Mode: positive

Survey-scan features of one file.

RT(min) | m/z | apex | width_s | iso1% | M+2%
0.93 | 143.038 | 3.7e1 | 7 | - | -
0.93 | 174.043 | 3.7e1 | 5 | - | -
0.94 | 127.040 | 1.5e2 | 3 | - | -
0.94 | 124.042 | 1.4e2 | 2 | - | -
0.94 | 177.043 | 1.3e2 | 3 | - | -
0.94 | 495.011 | 1.3e2 | 7 | - | -
0.94 | 365.090 | 1.2e2 | 3 | - | -
0.94 | 476.009 | 1.1e2 | 2 | - | -
0.94 | 163.063 | 8.4e1 | 3 | - | -
0.94 | 377.047 | 8.3e1 | 4 | - | -
0.94 | 249.036 | 8.3e1 | 4 | - | -
0.94 | 225.017 | 7.8e1 | 2 | - | -
0.94 | 301.117 | 7.8e1 | 2 | - | -
0.94 | 238.039 | 7.3e1 | 3 | - | -
0.94 | 542.065 | 5.9e1 | 4 | - | -
0.94 | 129.020 | 5.6e1 | 4 | - | -
0.95 | 513.969 | 7.1e1 | 3 | - | -
0.95 | 264.022 | 6.4e1 | 4 | - | -
0.95 | 428.031 | 3.4e1 | 3 | - | -
0.98 | 277.029 | 9.6e1 | 11 | - | -
0.98 | 174.894 | 4.6e1 | 4 | - | -
1.00 | 118.088 | 9.9e1 | 4 | - | -
1.01 | 230.992 | 8.3e1 | 9 | - | -
1.01 | 495.005 | 6.6e1 | 6 | - | -
1.04 | 193.933 | 5.0e1 | 6 | - | -
1.04 | 383.082 | 3.7e1 | 3 | - | -
1.09 | 435.956 | 4.0e1 | 6 | - | -
1.09 | 128.954 | 3.8e1 | 18 | - | -
1.12 | 193.928 | 3.4e1 | 3 | - | -
1.14 | 277.026 | 4.5e1 | 3 | - | -
1.15 | 193.931 | 3.4e1 | 9 | - | -
1.17 | 435.951 | 5.1e1 | 4 | - | -
1.17 | 346.048 | 4.5e1 | 5 | - | -
1.18 | 158.965 | 4.7e1 | 12 | - | -
1.18 | 175.119 | 5.5e1 | 10 | - | -
1.20 | 177.043 | 7.6e1 | 5 | - | -
1.20 | 229.953 | 3.5e1 | 5 | - | -
1.21 | 141.020 | 5.5e1 | 4 | - | -
1.22 | 179.052 | 1.0e2 | 12 | 11 | -
1.23 | 124.041 | 7.7e1 | 4 | - | -
1.29 | 130.054 | 3.4e1 | 9 | - | -
1.30 | 280.082 | 3.9e1 | 5 | - | -
1.30 | 162.078 | 3.8e1 | 3 | - | -
1.32 | 318.038 | 1.2e2 | 10 | - | -
1.33 | 304.042 | 3.4e1 | 8 | - | -
1.34 | 334.003 | 1.1e2 | 20 | - | -
1.36 | 304.044 | 4.7e1 | 3 | - | -
1.40 | 130.970 | 4.5e1 | 24 | - | -
1.42 | 133.034 | 7.2e1 | 6 | - | -
1.43 | 150.061 | 1.3e2 | 7 | - | -
1.43 | 311.094 | 5.5e1 | 3 | - | -
1.43 | 180.055 | 3.5e1 | 4 | - | -
1.44 | 150.059 | 1.3e2 | 5 | - | -
1.44 | 721.028 | 6.4e1 | 7 | - | -
1.44 | 332.135 | 3.6e1 | 15 | - | -
1.45 | 233.061 | 1.4e2 | 8 | - | -
1.45 | 615.163 | 1.2e2 | 5 | 25 | -
1.45 | 162.026 | 1.2e2 | 6 | - | -
1.45 | 308.594 | 6.5e1 | 4 | - | -
1.45 | 346.046 | 5.4e1 | 9 | - | -
1.45 | 668.083 | 3.6e1 | 5 | - | -
1.46 | 308.519 | 1.1e2 | 5 | - | -
1.46 | 361.002 | 4.6e1 | 7 | - | -
1.47 | 664.107 | 1.3e2 | 7 | 27 | 12
1.47 | 362.009 | 3.6e1 | 8 | - | -
1.47 | 251.072 | 3.4e1 | 8 | - | -
1.49 | 482.101 | 1.4e2 | 6 | - | -
1.50 | 158.006 | 4.2e1 | 11 | - | -
1.52 | 334.006 | 1.1e2 | 3 | - | -
1.55 | 196.049 | 8.6e1 | 4 | - | -
1.56 | 358.098 | 6.1e1 | 3 | - | -
1.58 | 677.058 | 3.7e1 | 9 | - | -
1.61 | 693.024 | 5.4e1 | 7 | 38 | -
1.61 | 397.986 | 4.3e1 | 10 | - | -
1.61 | 334.999 | 4.3e1 | 11 | - | -
1.62 | 280.086 | 1.6e2 | 8 | - | -
1.62 | 413.959 | 8.0e1 | 8 | - | -
1.62 | 360.038 | 6.1e1 | 4 | - | -
1.62 | 663.067 | 4.6e1 | 8 | - | -
1.62 | 454.982 | 3.7e1 | 9 | - | -
1.62 | 320.040 | 3.4e1 | 3 | - | -
1.62 | 130.051 | 8.6e1 | 14 | - | -
1.62 | 639.106 | 5.1e1 | 7 | 34 | -
1.62 | 412.953 | 3.9e1 | 6 | - | -
1.64 | 304.044 | 9.4e1 | 6 | - | -
1.68 | 326.963 | 3.8e1 | 6 | - | -
1.69 | 211.967 | 6.1e1 | 8 | - | -
1.69 | 256.961 | 4.0e1 | 4 | - | -
1.70 | 228.969 | 6.5e1 | 6 | - | -
1.71 | 186.961 | 3.8e1 | 11 | - | -
1.75 | 158.964 | 9.5e1 | 26 | - | -
1.79 | 277.069 | 5.1e1 | 7 | - | -
1.79 | 270.094 | 4.6e1 | 3 | - | -
1.81 | 141.961 | 1.4e2 | 72 | - | -
1.84 | 470.102 | 1.5e2 | 2 | - | -
1.84 | 145.053 | 4.5e1 | 5 | - | -
1.85 | 309.027 | 7.4e1 | 3 | - | -
1.87 | 484.111 | 1.4e2 | 4 | - | -
1.87 | 308.085 | 1.3e2 | 5 | - | -
1.87 | 312.131 | 7.8e1 | 3 | - | -
